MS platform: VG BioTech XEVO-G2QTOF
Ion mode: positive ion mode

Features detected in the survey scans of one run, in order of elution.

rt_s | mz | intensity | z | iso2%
99 | 381.081 | 3.7e2 | - | -
99 | 158.117 | 3.6e2 | - | -
99 | 277.064 | 2.6e2 | - | -
99 | 307.081 | 2.4e2 | - | -
99 | 332.557 | 1.2e2 | - | -
99 | 128.951 | 3.4e2 | - | -
99 | 346.087 | 1.5e2 | - | -
100 | 202.952 | 3.6e2 | - | -
100 | 292.019 | 2.1e2 | - | -
100 | 337.091 | 1.1e2 | - | -
100 | 184.987 | 1.6e2 | - | -
100 | 201.961 | 1.8e2 | - | -
100 | 155.034 | 1.4e2 | - | -
100 | 360.135 | 1.3e2 | - | -
100 | 110.010 | 1.3e2 | - | -
101 | 664.108 | 1.1e2 | - | -
101 | 293.025 | 1.5e2 | - | -
101 | 291.947 | 1.4e2 | - | -
101 | 128.107 | 1.2e2 | - | -
101 | 172.060 | 2.7e2 | - | -
101 | 215.139 | 1.5e2 | - | -
101 | 263.961 | 1.2e2 | - | -
101 | 202.068 | 1.1e2 | - | -
101 | 242.144 | 2.4e2 | - | -
101 | 143.962 | 1.5e2 | - | -
101 | 148.063 | 1.5e2 | - | -
101 | 162.076 | 1.1e2 | - | -
101 | 189.039 | 1.1e2 | - | -
102 | 174.074 | 2.0e2 | - | -
102 | 132.136 | 1.2e2 | - | -
102 | 336.047 | 1.1e2 | - | -
102 | 381.080 | 2.1e2 | - | -
102 | 184.981 | 1.1e2 | - | -
102 | 232.152 | 3.0e2 | - | -
102 | 333.143 | 1.5e2 | - | -
102 | 206.013 | 1.2e2 | - | -
102 | 279.666 | 1.2e2 | - | -
103 | 190.072 | 3.0e2 | - | -
103 | 172.064 | 1.5e2 | - | -
103 | 230.142 | 2.1e2 | - | -
103 | 145.046 | 2.0e2 | - | -
103 | 113.963 | 1.7e2 | - | -
103 | 204.030 | 2.7e2 | - | -
103 | 116.069 | 2.5e2 | - | -
103 | 129.014 | 1.7e2 | - | -
103 | 170.078 | 1.3e2 | - | -
103 | 110.005 | 1.2e2 | - | -
103 | 186.955 | 2.1e2 | - | -
103 | 183.083 | 1.6e2 | - | -
103 | 203.150 | 1.3e2 | - | -
104 | 174.112 | 2.4e2 | - | -
104 | 151.557 | 1.8e2 | - | -
104 | 211.058 | 1.7e2 | - | -
104 | 111.043 | 1.4e2 | - | -
104 | 292.024 | 5.3e2 | - | -
104 | 148.059 | 3.6e2 | - | -
104 | 278.124 | 3.5e2 | - | -
104 | 190.069 | 2.8e2 | - | -
104 | 157.010 | 1.8e2 | - | -
104 | 263.069 | 1.1e2 | - | -
105 | 163.058 | 2.8e2 | - | -
105 | 242.066 | 2.7e2 | - | -
105 | 128.107 | 2.3e2 | - | -
105 | 321.092 | 2.0e2 | - | -
105 | 250.133 | 1.9e2 | - | -
105 | 501.271 | 1.7e2 | - | -
106 | 136.075 | 4.9e2 | - | -
106 | 145.049 | 4.8e2 | - | -
106 | 242.624 | 2.4e2 | - | -
106 | 330.120 | 1.8e2 | - | -
107 | 85.028 | 1.8e2 | - | -
107 | 224.093 | 1.5e2 | - | -
107 | 336.054 | 1.4e2 | - | -
109 | 133.084 | 3.5e2 | - | -
109 | 143.081 | 1.7e2 | - | -
109 | 236.098 | 1.6e2 | - | -
109 | 142.045 | 1.6e2 | - | -
109 | 164.045 | 1.4e2 | - | -
110 | 307.081 | 4.3e2 | - | -
110 | 226.071 | 2.9e2 | - | -
110 | 227.142 | 2.7e2 | - | -
110 | 130.085 | 2.2e2 | - | -
110 | 179.069 | 2.0e2 | - | -
110 | 93.069 | 2.0e2 | - | -
110 | 586.146 | 1.3e2 | - | -
111 | 295.144 | 3.2e2 | - | -
111 | 322.099 | 2.6e2 | - | -
111 | 385.093 | 2.4e2 | - | -
111 | 166.084 | 2.1e2 | - | -
111 | 289.088 | 1.4e2 | - | -
112 | 135.044 | 2.9e2 | - | -
112 | 309.191 | 1.9e2 | - | -
112 | 284.163 | 1.5e2 | - | -
112 | 318.115 | 1.5e2 | - | -
112 | 382.032 | 1.4e2 | - | -
112 | 228.122 | 1.2e2 | - | -
112 | 268.103 | 5.0e2 | - | -
112 | 146.058 | 4.4e2 | - | -
112 | 339.067 | 2.0e2 | - | -
112 | 260.112 | 2.0e2 | - | -
